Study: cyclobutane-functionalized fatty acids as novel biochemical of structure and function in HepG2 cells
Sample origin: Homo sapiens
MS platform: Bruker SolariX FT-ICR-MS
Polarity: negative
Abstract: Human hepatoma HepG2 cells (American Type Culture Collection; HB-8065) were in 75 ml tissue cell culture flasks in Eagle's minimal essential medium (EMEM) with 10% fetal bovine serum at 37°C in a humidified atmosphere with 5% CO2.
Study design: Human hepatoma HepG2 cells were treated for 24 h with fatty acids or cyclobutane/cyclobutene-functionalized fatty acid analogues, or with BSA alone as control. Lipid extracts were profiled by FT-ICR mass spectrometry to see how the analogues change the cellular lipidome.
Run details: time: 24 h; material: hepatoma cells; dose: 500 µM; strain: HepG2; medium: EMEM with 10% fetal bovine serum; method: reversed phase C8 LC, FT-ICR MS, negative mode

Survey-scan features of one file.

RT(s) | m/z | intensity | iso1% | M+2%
1581 | 740.507 | 1.0e7 | 42 | -
1581 | 246.850 | 6.1e5 | 41 | -
1581 | 1483.995 | 5.1e5 | - | -
1581 | 817.537 | 3.6e5 | - | -
1581 | 690.525 | 2.7e5 | - | -
1581 | 835.508 | 2.5e5 | - | -
1581 | 1553.059 | 1.8e5 | - | -
1581 | 1481.981 | 4.1e5 | 79 | -
1581 | 1498.006 | 2.3e5 | - | -
1582 | 740.471 | 1.7e5 | - | -
1583 | 689.521 | 4.4e5 | - | -
1583 | 1458.991 | 2.0e5 | - | -
1583 | 741.536 | 1.5e5 | - | -
1583 | 1530.001 | 1.5e5 | - | -
1584 | 691.537 | 1.1e6 | 57 | 14
1584 | 816.534 | 7.5e5 | - | -
1585 | 1552.054 | 1.6e5 | - | -
1586 | 747.531 | 2.2e5 | - | -
1587 | 665.523 | 8.7e5 | - | -
1588 | 247.522 | 5.3e5 | - | -
1588 | 1484.999 | 3.9e5 | - | -
1589 | 1194.728 | 5.1e5 | 63 | 25
1589 | 1457.987 | 2.3e5 | - | -
1589 | 666.526 | 3.4e5 | - | -
1590 | 788.525 | 1.8e6 | - | -
1591 | 1032.686 | 2.0e6 | 60 | 22
1591 | 238.850 | 7.1e5 | - | -
1591 | 690.589 | 2.7e5 | 50 | -
1591 | 641.524 | 1.5e5 | - | -
1592 | 864.529 | 4.4e5 | 44 | -
1592 | 638.561 | 3.9e5 | 40 | -
1592 | 1168.713 | 2.9e5 | 55 | -
1592 | 790.533 | 2.2e5 | - | -
1592 | 717.484 | 1.9e5 | - | -
1592 | 358.269 | 1.9e5 | 47 | -
1593 | 717.494 | 4.2e5 | - | -
1593 | 664.575 | 2.9e5 | - | -
1593 | 1704.155 | 2.4e5 | - | -
1593 | 1532.019 | 2.2e5 | - | -
1593 | 691.497 | 2.0e5 | - | -
1594 | 1434.989 | 3.7e5 | - | -
1594 | 784.492 | 2.0e5 | 45 | -
1594 | 1505.999 | 1.7e5 | - | -
1595 | 1006.672 | 1.5e6 | 52 | 18
1595 | 1528.060 | 2.4e5 | - | -
1595 | 742.566 | 2.2e5 | - | -
1595 | 1502.037 | 1.7e5 | - | -
1595 | 811.510 | 1.6e5 | - | -
1596 | 716.508 | 1.3e7 | 45 | 11
1596 | 247.522 | 1.3e6 | 39 | -
1596 | 1460.004 | 1.1e6 | 88 | 46
1596 | 238.850 | 8.2e5 | 41 | -
1596 | 1487.014 | 6.8e5 | - | -
1596 | 690.493 | 2.8e5 | - | -
1596 | 1537.032 | 2.5e5 | 53 | -
1596 | 1447.999 | 2.3e5 | - | -
1596 | 1473.006 | 2.3e5 | - | -
1596 | 1419.024 | 2.0e5 | 69 | -
1596 | 756.528 | 1.7e5 | - | -
1596 | 792.516 | 1.6e5 | - | -
1597 | 742.522 | 2.1e7 | 43 | 11
1597 | 789.528 | 8.0e5 | - | -
1597 | 1433.984 | 4.0e5 | - | -
1597 | 371.278 | 3.2e5 | 42 | -
1597 | 1435.992 | 1.8e5 | - | -
1598 | 1529.063 | 2.0e5 | 73 | -
1598 | 1524.027 | 1.9e5 | - | -
1598 | 792.535 | 2.0e6 | 54 | -
1598 | 751.511 | 1.2e6 | 48 | 27
1598 | 870.643 | 7.6e5 | 57 | 18
1598 | 810.507 | 2.8e5 | - | -
1598 | 1445.037 | 2.1e5 | 105 | -
1598 | 1533.021 | 1.7e5 | - | -
1598 | 743.490 | 1.7e5 | - | -
1598 | 371.265 | 1.7e5 | - | -
1599 | 780.373 | 4.5e5 | 47 | -
1599 | 1488.017 | 4.4e5 | 35 | -
1599 | 1449.004 | 2.8e5 | 53 | -
1599 | 1475.017 | 2.5e5 | 75 | -
1599 | 724.513 | 1.6e5 | - | -
1600 | 754.522 | 8.5e5 | 48 | -
1600 | 1486.010 | 8.3e5 | - | -
1600 | 844.629 | 3.8e5 | - | -
1601 | 794.541 | 2.8e5 | - | -
1603 | 1016.692 | 4.6e5 | 58 | -
1603 | 845.633 | 2.0e5 | - | -
1604 | 1512.023 | 2.3e5 | - | -
1605 | 637.576 | 3.1e5 | - | -
1606 | 990.679 | 8.7e5 | 69 | -
1606 | 1415.046 | 2.5e5 | 77 | -
1606 | 747.531 | 2.0e5 | - | -
1606 | 1008.687 | 2.0e5 | 87 | -
1607 | 718.539 | 1.7e5 | - | -
1608 | 717.552 | 4.1e6 | 50 | 13
1608 | 854.649 | 2.5e5 | 59 | -
1608 | 239.198 | 2.4e5 | 56 | -
1608 | 678.590 | 1.6e5 | - | -
1610 | 717.535 | 3.3e5 | - | -
1610 | 818.549 | 2.5e5 | - | -
1611 | 828.636 | 2.5e5 | 85 | -
1612 | 800.480 | 3.4e5 | 43 | -
1614 | 1020.687 | 6.2e5 | 59 | 35
1614 | 780.535 | 2.7e5 | - | -
1615 | 693.553 | 2.3e5 | 60 | -
1615 | 840.556 | 1.9e5 | - | -
1615 | 728.507 | 1.6e5 | - | -
1615 | 1442.061 | 1.8e5 | - | -
1616 | 992.694 | 2.5e5 | 56 | -
1618 | 858.602 | 2.1e5 | - | -
1619 | 859.647 | 1.6e5 | - | -
1620 | 750.568 | 2.0e5 | - | -
1621 | 858.642 | 1.8e5 | - | -
1622 | 750.512 | 1.1e6 | - | -
1623 | 776.526 | 2.8e6 | 49 | -
1624 | 256.194 | 4.6e5 | - | -
1624 | 1004.693 | 3.2e5 | 51 | -
1624 | 777.485 | 4.6e5 | - | -
1624 | 778.477 | 3.8e5 | - | -
1624 | 699.482 | 1.6e5 | - | -
1625 | 692.605 | 1.2e6 | 45 | 16
1625 | 802.495 | 7.3e5 | 65 | 38
1625 | 795.554 | 4.5e5 | - | -
1626 | 858.587 | 1.9e5 | - | -
1627 | 776.482 | 9.8e5 | - | -
1627 | 666.591 | 6.4e5 | 40 | -
1627 | 779.481 | 2.1e5 | - | -
1628 | 1196.743 | 2.7e5 | 53 | -
1628 | 805.496 | 1.7e5 | - | -
1630 | 757.540 | 3.1e5 | - | -
1630 | 1498.007 | 1.9e5 | - | -
1630 | 796.557 | 1.7e5 | - | -
1631 | 1034.701 | 9.5e5 | 62 | 23
1631 | 1471.052 | 2.3e5 | 91 | -
1631 | 776.544 | 2.2e5 | - | -
1631 | 718.599 | 1.8e5 | 69 | -
1632 | 802.540 | 1.0e6 | 57 | -
1632 | 730.523 | 6.9e5 | - | -
1632 | 1536.029 | 3.8e5 | - | -
1632 | 1527.048 | 2.6e5 | - | -
1632 | 718.619 | 2.1e5 | 61 | -
1632 | 258.858 | 1.6e5 | - | -
1632 | 808.403 | 5.8e5 | 39 | -
1632 | 670.073 | 2.3e5 | - | -
1633 | 766.521 | 3.7e6 | 49 | -
1633 | 756.537 | 5.4e5 | - | -
1633 | 256.529 | 3.8e5 | - | -
1633 | 776.507 | 2.8e5 | - | -
1633 | 255.523 | 2.2e5 | 46 | -
1634 | 838.538 | 9.9e5 | - | -
1634 | 1537.032 | 3.5e5 | - | -
1635 | 1526.043 | 2.7e5 | - | -
1635 | 768.574 | 2.4e5 | - | -
1635 | 1473.064 | 1.5e5 | - | -
1636 | 872.659 | 4.1e5 | 61 | -
1636 | 778.531 | 3.6e5 | - | -
1637 | 839.541 | 5.8e5 | 28 | -
1637 | 731.526 | 2.3e5 | - | -
1637 | 858.602 | 2.0e5 | - | -
1638 | 782.551 | 2.0e5 | 61 | -
1639 | 832.576 | 4.3e5 | - | -
1641 | 820.565 | 3.5e5 | 60 | -
1641 | 857.652 | 2.2e5 | - | -
1641 | 1018.708 | 3.2e5 | 62 | -
1641 | 700.514 | 1.5e5 | - | -
1642 | 856.584 | 1.4e6 | 56 | 18
1642 | 247.522 | 4.4e5 | - | -
1643 | 706.620 | 1.6e5 | - | -
1645 | 827.083 | 1.7e5 | - | -
1646 | 256.529 | 4.9e5 | - | -
1646 | 680.606 | 3.1e5 | 50 | -
1646 | 1581.081 | 1.7e5 | - | -
1647 | 1500.024 | 4.3e5 | - | -
1648 | 1541.054 | 2.9e5 | - | -
1649 | 744.527 | 1.2e6 | - | -
1649 | 1474.016 | 3.1e5 | 84 | -
1649 | 859.604 | 1.6e5 | - | -
1650 | 1501.029 | 4.0e5 | 56 | -
1650 | 1555.073 | 3.1e5 | - | -
1650 | 768.536 | 2.2e7 | 48 | 1
1650 | 1486.012 | 3.4e5 | - | -
1650 | 384.286 | 3.1e5 | 51 | -
1651 | 1512.027 | 1.3e6 | 89 | 53
1651 | 256.529 | 5.7e5 | - | -
1651 | 743.542 | 4.3e5 | - | -
1651 | 836.520 | 4.1e5 | 51 | -
1651 | 1528.056 | 2.9e5 | 73 | 54
1651 | 742.487 | 2.4e5 | - | -
1652 | 1538.044 | 1.6e6 | 86 | 45
1652 | 247.522 | 8.1e5 | 43 | -
1652 | 1554.069 | 3.1e5 | - | -
1652 | 384.272 | 2.0e5 | 44 | -
1653 | 742.522 | 1.3e7 | 44 | -
1653 | 1487.014 | 3.8e5 | - | -
1653 | 1556.076 | 2.0e5 | - | -
1654 | 770.542 | 2.6e6 | 21 | -
1654 | 371.278 | 2.0e5 | 46 | -
1655 | 256.195 | 1.2e6 | - | -
1655 | 805.514 | 1.8e5 | - | -
1656 | 831.529 | 2.1e5 | - | -
1659 | 1488.024 | 4.0e5 | - | -
